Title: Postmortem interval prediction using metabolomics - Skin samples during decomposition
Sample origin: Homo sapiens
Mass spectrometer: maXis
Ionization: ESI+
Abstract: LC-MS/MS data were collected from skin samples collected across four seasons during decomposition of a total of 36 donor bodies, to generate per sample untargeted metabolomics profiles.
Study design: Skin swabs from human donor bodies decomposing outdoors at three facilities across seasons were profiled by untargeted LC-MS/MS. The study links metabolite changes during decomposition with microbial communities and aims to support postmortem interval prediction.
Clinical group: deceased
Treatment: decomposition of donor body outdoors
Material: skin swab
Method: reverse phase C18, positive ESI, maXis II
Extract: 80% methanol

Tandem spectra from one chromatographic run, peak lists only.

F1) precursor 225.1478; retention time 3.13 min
99.032  0.23
99.085  0.26
107.075  0.22
109.064  0.20
133.076  0.28
137.097  0.93
138.101  0.18
150.098  0.23
155.108  0.23
159.002  0.08
171.114  0.18
189.127  0.23
207.134  1.00
207.813  0.12
208.091  0.17
208.129  0.16
209.091  0.23
209.154  0.49
209.909  0.08
225.152  0.63

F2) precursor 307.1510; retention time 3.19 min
111.118  0.31
117.058  0.21
117.090  0.23
119.060  0.41
129.020  0.20
137.006  0.19
137.092  0.28
168.075  0.18
184.099  0.17
185.063  0.19
186.054  0.21
193.120  0.13
197.135  0.14
207.141  0.33
215.127  0.18
223.030  0.18
243.261  0.13
249.094  0.05
261.152  0.18
281.175  0.21
287.158  0.23
288.050  0.15
289.270  0.27
305.166  0.21
307.154  1.00

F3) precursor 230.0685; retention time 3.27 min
100.995  0.10
105.008  0.10
105.035  1.00
106.031  0.11
119.000  0.06
129.088  0.06
144.967  0.07
148.939  0.05
149.029  0.06
149.058  0.38
150.064  0.42
151.042  0.08
151.069  0.14
160.979  0.14
162.994  0.08
163.023  0.05
178.990  0.10
179.010  0.08
181.030  0.06
197.013  0.54
207.055  0.14
211.096  0.11
212.055  0.07
212.097  0.27
213.074  0.08
215.020  0.54
217.022  0.08
225.060  0.20

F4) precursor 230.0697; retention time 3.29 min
100.984  0.14
104.890  0.13
105.031  0.50
106.037  0.22
144.998  0.23
149.036  0.20
149.059  0.40
150.065  0.41
160.987  0.33
161.994  0.24
163.025  0.15
164.004  0.12
172.079  0.15
179.005  0.26
181.038  0.17
197.007  0.73
211.100  0.15
212.048  0.24
212.104  0.56
215.018  1.00
216.032  0.18

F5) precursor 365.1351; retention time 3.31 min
154.123  0.05
177.082  0.05
179.074  0.05
183.133  0.03
186.114  0.02
189.157  0.04
225.114  0.04
226.969  0.05
238.044  0.05
239.087  0.04
247.075  0.06
252.133  0.03
255.029  0.05
263.069  0.04
293.036  0.04
295.133  0.03
309.152  0.04
317.025  0.03
339.226  0.04
349.201  0.05
363.143  0.03
363.170  0.10
365.133  1.00

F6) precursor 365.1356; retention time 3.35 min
91.054  0.02
127.039  0.02
137.086  0.02
153.088  0.02
160.036  0.03
167.065  0.02
167.096  0.02
181.083  0.02
195.103  0.03
205.112  0.03
208.145  0.03
223.170  0.02
240.034  0.02
251.124  0.06
286.064  0.02
293.137  0.03
303.125  0.02
309.160  0.02
319.105  0.02
327.265  0.02
329.140  0.02
337.121  0.02
346.144  0.02
348.169  0.02
349.125  0.02
363.172  0.04
363.215  0.02
365.133  1.00

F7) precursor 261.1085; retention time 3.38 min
123.081  0.74
183.133  1.00
238.236  0.42

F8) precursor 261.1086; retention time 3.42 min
131.068  0.55
141.086  0.53
145.106  0.81
201.104  1.00
227.114  0.56
227.137  0.63
245.132  0.69
259.073  0.90

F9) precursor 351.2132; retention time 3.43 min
93.054  0.14
98.948  0.17
131.088  0.11
138.999  0.12
161.056  0.11
163.035  0.24
184.075  0.16
203.015  0.15
203.120  0.11
215.019  0.10
217.078  0.09
229.099  0.11
232.072  0.11
235.071  0.15
235.113  0.17
236.089  0.11
249.065  0.16
249.186  0.19
253.110  0.12
265.119  0.09
317.166  0.18
330.061  0.13
333.177  0.12
335.192  0.10
349.091  0.08
349.123  0.13
349.184  0.39
351.211  1.00

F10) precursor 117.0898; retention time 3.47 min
116.103  0.05
116.139  0.17
117.065  0.27
117.093  1.00

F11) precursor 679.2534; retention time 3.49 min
159.109  0.04
335.181  0.05
337.106  0.35
338.104  0.07
365.134  1.00
366.139  0.21
367.135  0.05

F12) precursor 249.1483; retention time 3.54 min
145.057  0.15
181.055  0.15
215.007  0.05
231.059  0.12
232.126  0.08
249.145  1.00

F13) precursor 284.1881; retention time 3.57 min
83.051  0.70
97.021  0.64
135.108  0.94
149.021  0.59
153.166  0.57
160.983  0.48
162.083  0.57
166.163  0.92
195.071  0.50
197.016  0.31
199.204  0.83
201.000  0.64
220.136  0.49
223.213  1.00
231.002  0.33
242.174  0.76
248.078  0.35
249.254  0.70
251.091  0.39
261.078  0.66
265.128  0.31
265.172  0.58
265.266  0.65
268.045  0.41
269.137  0.58
270.044  0.63
282.145  0.44
282.244  0.61

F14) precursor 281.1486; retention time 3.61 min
93.069  0.14
95.072  0.14
105.035  0.35
107.039  0.17
117.053  0.19
141.085  0.20
147.039  0.14
159.118  0.18
164.078  0.20
177.133  0.14
195.122  0.13
197.055  0.33
197.073  0.15
210.052  0.15
211.075  0.17
212.079  0.19
225.089  0.28
226.085  0.15
237.126  0.20
237.154  0.15
239.887  0.17
241.105  0.15
245.213  0.15
247.089  0.16
247.208  0.14
263.221  0.20
267.060  0.15
281.149  1.00

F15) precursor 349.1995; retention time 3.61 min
86.096  0.21
133.102  0.06
145.089  0.15
149.054  0.17
149.092  0.13
181.073  0.14
205.193  0.17
211.137  0.12
213.121  0.16
220.184  0.06
249.102  0.15
275.186  0.13
277.217  0.11
281.167  0.17
282.153  0.16
290.026  0.11
313.163  0.14
330.179  0.07
333.131  0.08
333.218  0.12
347.119  0.12
347.180  0.31
347.241  0.14
349.196  1.00

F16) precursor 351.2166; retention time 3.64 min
111.087  0.16
123.121  0.15
149.065  0.23
183.087  0.07
189.102  0.11
213.105  0.09
231.055  0.11
233.071  0.15
249.150  0.11
251.128  0.14
252.180  0.11
267.082  0.13
273.156  0.18
275.164  0.13
277.131  0.13
278.224  0.07
285.176  0.15
287.199  0.09
289.142  0.12
298.004  0.16
299.061  0.15
303.170  0.11
313.141  0.20
315.206  0.10
319.124  0.08
327.120  0.14
349.169  1.00
349.208  0.20

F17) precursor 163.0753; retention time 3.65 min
101.985  0.06
105.035  0.29
145.062  0.05
163.073  1.00

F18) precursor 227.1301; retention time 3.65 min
101.062  0.20
105.030  0.05
117.029  0.12
121.101  0.06
127.106  0.13
135.114  0.11
141.110  0.19
149.052  0.38
149.132  0.11
150.063  0.14
161.795  0.05
164.117  0.28
167.074  0.14
209.094  0.15
209.119  0.11
209.151  0.18
210.149  0.12
211.045  0.08
211.073  0.13
211.096  0.29
227.129  1.00

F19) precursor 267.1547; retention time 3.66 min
95.081  0.66
100.910  0.62
101.043  0.35
109.098  0.55
181.129  0.92
187.074  0.93
191.081  0.96
203.147  0.73
209.070  1.00
215.127  0.63
219.094  0.61
231.092  0.82
246.183  0.77
249.107  0.31
251.141  1.00

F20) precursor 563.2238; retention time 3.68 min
111.078  0.07
137.093  0.08
161.145  0.06
180.085  0.06
201.037  0.08
213.091  0.08
224.129  0.06
235.146  0.08
239.176  0.10
249.111  0.18
251.114  0.07
269.121  0.12
285.078  0.09
307.066  0.11
319.115  0.11
335.182  0.11
337.028  0.07
337.107  1.00
337.198  0.09
338.108  0.27
339.096  0.08
339.151  0.07
341.193  0.08
354.199  0.07
387.248  0.08
389.121  0.07
447.143  0.09
545.227  0.08

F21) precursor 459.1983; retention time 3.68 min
97.067  0.18
133.079  0.27
167.070  0.18
179.099  0.25
209.106  0.29
222.131  0.19
223.113  0.20
233.074  0.76
249.105  1.00
249.150  0.28
255.108  0.20
263.079  0.18
263.126  0.18
269.113  0.20
284.692  0.37
285.097  0.20
293.215  0.21
302.351  0.22
310.020  0.19
312.102  0.20
331.219  0.19
347.142  0.18
355.089  0.29
407.183  0.18
409.271  0.18
423.093  0.19
423.154  0.23
457.175  0.23

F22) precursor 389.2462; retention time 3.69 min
111.081  0.39
123.048  0.33
148.983  0.37
165.094  0.40
180.037  0.54
191.070  0.40
203.056  0.42
219.071  0.32
227.150  0.33
233.072  0.37
247.072  0.42
247.159  0.34
260.084  0.33
270.070  0.40
279.085  0.37
281.089  0.36
287.074  0.32
305.084  0.55
306.077  0.32
323.089  0.33
337.111  0.75
338.113  0.33
339.123  0.45
351.131  0.80
369.128  1.00
370.136  0.32
373.179  0.45
375.114  0.34

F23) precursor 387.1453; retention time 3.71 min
83.050  0.48
107.043  0.47
109.045  0.79
112.077  0.37
125.099  0.43
129.045  0.37
155.101  0.53
179.096  0.36
191.066  0.40
205.078  0.53
241.034  0.37
249.089  0.62
264.087  0.61
277.070  0.41
279.127  0.62
284.177  0.61
295.073  0.46
301.048  0.49
305.073  0.57
307.170  0.66
320.104  0.39
325.103  0.45
337.112  0.39
351.133  0.64
352.099  0.39
369.119  0.84
369.149  1.00
387.142  0.60

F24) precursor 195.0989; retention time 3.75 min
112.989  0.14
123.117  0.14
149.103  0.16
161.086  0.15
163.033  0.10
177.124  0.19
195.097  1.00

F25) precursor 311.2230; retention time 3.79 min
115.075  0.36
125.084  0.37
127.112  0.42
128.110  0.57
138.089  0.60
147.088  0.36
149.093  0.45
155.000  0.42
165.107  0.46
165.128  0.43
169.125  0.39
171.114  0.41
189.123  0.54
194.157  0.46
209.119  0.59
211.105  0.49
211.173  0.52
215.088  0.41
247.198  0.36
257.186  0.42
273.135  0.36
275.205  0.75
276.878  0.43
283.118  0.49
291.202  0.43
293.175  0.61
294.236  0.38
309.177  1.00

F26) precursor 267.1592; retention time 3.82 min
99.081  1.00
124.036  0.77
137.056  0.75
141.050  0.16
164.115  0.59
165.115  0.77
167.060  0.78
185.127  0.91
193.073  0.90
206.071  0.51
207.110  0.96
209.096  0.59
209.113  0.84
211.075  0.28
248.252  0.49
249.149  0.48
265.138  0.70
265.261  0.17

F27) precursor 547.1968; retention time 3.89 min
233.077  0.28
271.062  0.04
336.054  0.05
337.104  1.00
338.067  0.06
338.107  0.29
339.111  0.10

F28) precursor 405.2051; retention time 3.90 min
90.052  0.32
105.034  0.29
123.039  0.25
135.120  0.23
149.092  0.20
151.077  0.23
163.075  0.42
169.080  0.29
189.106  0.39
192.197  0.24
193.126  0.21
199.045  0.25
199.099  0.54
217.088  0.24
217.139  0.25
227.101  0.28
227.131  0.42
243.117  0.29
245.014  0.28
249.112  0.26
261.077  0.20
269.132  1.00
287.160  0.24
350.172  0.20
386.228  0.29
387.210  0.34
388.173  0.20
388.224  0.26

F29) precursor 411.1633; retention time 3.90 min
131.071  0.09
147.106  0.08
149.048  0.09
161.106  0.18
165.072  0.08
167.108  0.08
193.124  0.08
195.077  0.11
200.100  0.08
203.125  0.11
237.039  0.11
255.078  0.12
265.145  0.09
279.165  0.08
294.194  0.11
313.195  0.10
321.124  0.12
335.104  0.10
339.186  0.12
351.147  0.08
359.195  0.11
375.224  0.19
394.130  0.09
405.142  0.10
409.075  0.10
409.114  0.09
409.205  0.16
411.164  1.00

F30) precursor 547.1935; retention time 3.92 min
233.081  0.25
247.942  0.05
250.925  0.05
266.060  0.04
281.120  0.04
335.179  0.05
337.052  0.17
337.098  1.00
338.108  0.33
365.120  0.06
471.188  0.05
491.213  0.05
529.291  0.05

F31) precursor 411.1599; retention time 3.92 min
99.051  0.17
109.100  0.30
123.085  0.21
155.097  0.22
161.080  0.29
162.068  0.28
181.120  0.19
193.045  0.19
209.153  0.16
233.094  0.25
248.212  0.28
291.111  0.29
291.142  0.27
316.122  0.19
327.142  0.17
335.151  0.16
343.234  0.16
348.220  0.19
363.223  0.19
374.177  0.27
377.218  0.25
393.233  0.21
395.229  0.17
396.268  0.22
409.096  0.23
409.175  0.21
409.264  0.17
411.157  1.00

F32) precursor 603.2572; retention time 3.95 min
261.112  0.14
262.114  0.04
365.135  1.00
366.087  0.05
366.139  0.31
367.137  0.05

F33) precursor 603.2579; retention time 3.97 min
91.055  0.12
123.078  0.11
175.073  0.13
183.099  0.14
185.092  0.09
215.024  0.11
233.084  0.12
235.138  0.10
261.110  0.22
262.991  0.10
263.128  0.09
267.055  0.10
270.164  0.14
277.117  0.10
289.172  0.10
291.103  0.09
293.145  0.13
311.100  0.13
320.205  0.10
333.194  0.09
337.111  0.15
339.226  0.11
347.191  0.09
365.133  1.00
366.120  0.12
366.145  0.27
409.042  0.11
568.266  0.11

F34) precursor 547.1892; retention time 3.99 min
233.076  0.15
234.086  0.09
295.043  0.04
337.103  1.00
338.109  0.24

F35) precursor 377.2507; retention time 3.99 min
125.099  0.17
149.060  1.00
150.062  0.11
177.049  0.09
181.153  0.13
191.150  0.19
199.141  0.11
204.080  0.10
215.127  0.10
215.148  0.11
217.143  0.21
233.120  0.11
245.139  0.09
245.155  0.11
251.127  0.08
269.159  0.17
273.151  0.08
275.163  0.12
285.221  0.13
322.184  0.10
332.234  0.09
343.146  0.11
343.248  0.09
349.100  0.13
355.141  0.14
357.206  0.09
359.238  0.42
360.230  0.09

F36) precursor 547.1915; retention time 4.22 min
195.050  0.05
233.078  0.17
261.099  0.09
274.181  0.05
313.127  0.06
337.029  0.05
337.104  1.00
337.162  0.04
338.101  0.16
449.224  0.04

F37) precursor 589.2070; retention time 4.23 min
155.105  0.11
169.072  0.11
220.037  0.08
259.127  0.12
261.116  0.14
273.145  0.11
275.078  0.27
277.111  0.11
279.141  0.12
285.014  0.14
285.082  0.10
337.031  0.24
337.106  1.00
338.103  0.42
348.103  0.11
349.166  0.19
351.157  0.11
353.092  0.11
353.202  0.09
353.232  0.09
360.124  0.14
363.114  0.10
453.257  0.11
465.279  0.10
477.259  0.10
533.327  0.10
553.326  0.10
587.328  0.08

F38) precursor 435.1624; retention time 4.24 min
93.040  0.01
131.087  0.01
156.020  0.01
164.077  0.01
175.078  0.01
175.117  0.01
177.087  0.01
177.113  0.01
233.080  0.02
233.121  0.01
235.125  0.02
236.131  0.01
248.116  0.01
255.071  0.01
277.069  0.02
288.112  0.01
290.187  0.01
347.121  0.01
347.142  0.01
350.945  0.01
356.177  0.01
369.186  0.01
377.119  0.01
415.257  0.01
433.123  0.01
433.233  0.01
433.270  0.02
435.161  1.00

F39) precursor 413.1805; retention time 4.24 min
83.055  0.20
89.061  0.23
95.051  0.16
115.038  0.16
117.067  0.20
149.027  0.19
149.061  1.00
150.037  0.29
150.070  0.20
163.076  0.27
175.097  0.17
175.114  0.29
193.083  0.19
193.114  0.22
203.090  0.48
204.098  0.33
235.143  0.18
272.108  0.23
307.088  0.29
321.165  0.30
351.075  0.17
351.132  0.36
375.248  0.18
390.100  0.17
394.250  0.20
395.232  0.16
397.214  0.16
411.224  0.42

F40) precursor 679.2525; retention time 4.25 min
111.084  0.04
181.037  0.04
186.136  0.04
197.088  0.04
227.051  0.04
243.131  0.04
261.052  0.04
273.145  0.05
301.158  0.05
309.156  0.05
325.194  0.05
336.195  0.04
337.105  0.88
338.048  0.05
338.092  0.13
355.165  0.05
356.212  0.04
363.174  0.05
365.041  0.12
365.135  1.00
366.142  0.38
367.122  0.04
367.152  0.05
437.166  0.07
583.135  0.05

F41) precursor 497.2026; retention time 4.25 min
95.050  0.05
99.078  0.04
117.061  0.04
143.108  0.09
152.109  0.04
177.127  0.05
257.116  0.07
259.084  0.13
261.108  1.00
262.120  0.06
273.172  0.04
375.045  0.06
377.145  0.08
395.299  0.04
415.267  0.04
476.163  0.05
495.314  0.09
497.196  0.38

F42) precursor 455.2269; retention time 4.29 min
95.099  0.08
105.040  0.09
163.079  0.11
175.021  0.08
175.112  0.17
189.054  0.10
195.096  0.08
200.112  0.06
211.085  0.13
220.066  0.07
229.132  0.07
237.154  0.07
245.141  0.23
247.117  0.09
253.045  0.07
267.173  0.09
268.139  0.08
291.109  0.07
295.151  0.10
301.103  0.07
309.137  0.08
317.042  0.08
319.158  0.07
325.127  0.10
379.100  0.06
393.233  0.07
409.213  0.08
455.233  1.00

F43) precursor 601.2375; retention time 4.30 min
95.088  0.05
163.052  0.06
169.107  0.05
179.012  0.06
180.066  0.05
195.086  0.05
223.159  0.05
237.125  0.07
259.083  0.13
261.102  0.31
263.115  0.05
273.139  0.06
287.136  0.05
315.070  0.05
325.085  0.06
329.105  0.05
330.069  0.05
333.059  0.05
365.076  0.10
365.134  1.00
365.190  0.09
366.143  0.25
367.126  0.06
407.058  0.11
416.070  0.05
452.947  0.05
458.433  0.05
545.349  0.06

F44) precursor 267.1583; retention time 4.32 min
101.065  0.38
109.103  0.34
150.073  0.28
151.065  0.28
176.991  0.21
178.105  0.23
200.849  0.26
209.117  0.29
222.994  0.30
249.184  0.25
251.139  0.19
267.156  1.00

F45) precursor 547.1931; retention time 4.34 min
149.054  0.06
183.097  0.05
189.114  0.04
197.005  0.05
215.024  0.04
233.076  0.14
234.079  0.05
261.060  0.08
265.156  0.05
279.070  0.05
279.176  0.05
337.029  0.05
337.106  1.00
337.191  0.05
338.110  0.32
339.106  0.07
343.247  0.04
365.122  0.06
391.136  0.05
454.216  0.04
471.169  0.06
545.326  0.07

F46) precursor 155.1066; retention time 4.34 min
95.086  0.12
109.052  0.07
109.063  0.08
109.103  1.00
123.048  0.13
137.098  0.13

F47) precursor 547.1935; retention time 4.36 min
233.029  0.06
233.080  0.16
234.069  0.05
287.075  0.05
337.027  0.04
337.104  1.00
338.098  0.15
339.099  0.09
371.083  0.04
545.332  0.05

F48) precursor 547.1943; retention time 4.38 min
233.081  0.22
234.081  0.05
261.113  0.08
308.159  0.04
309.246  0.04
325.669  0.06
337.102  1.00
338.109  0.24
545.302  0.05

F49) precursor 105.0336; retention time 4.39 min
95.045  0.11
105.034  1.00

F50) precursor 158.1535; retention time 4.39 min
95.085  0.59
99.078  0.83
102.083  0.91
106.990  0.73
121.109  1.00
122.147  0.26
140.107  0.74
141.069  0.86

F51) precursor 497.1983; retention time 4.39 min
95.053  0.17
101.055  0.15
107.041  0.14
160.993  0.14
175.117  0.18
193.096  0.14
197.119  0.14
199.103  0.14
215.002  0.20
215.059  0.12
233.085  0.18
235.135  0.27
253.094  0.15
259.116  0.16
261.109  1.00
265.161  0.13
297.141  0.14
303.042  0.13
337.104  0.28
349.202  0.12
369.200  0.12
377.160  0.15
377.195  0.15
383.086  0.12
406.229  0.14
437.172  0.15
441.292  0.13
497.192  0.50
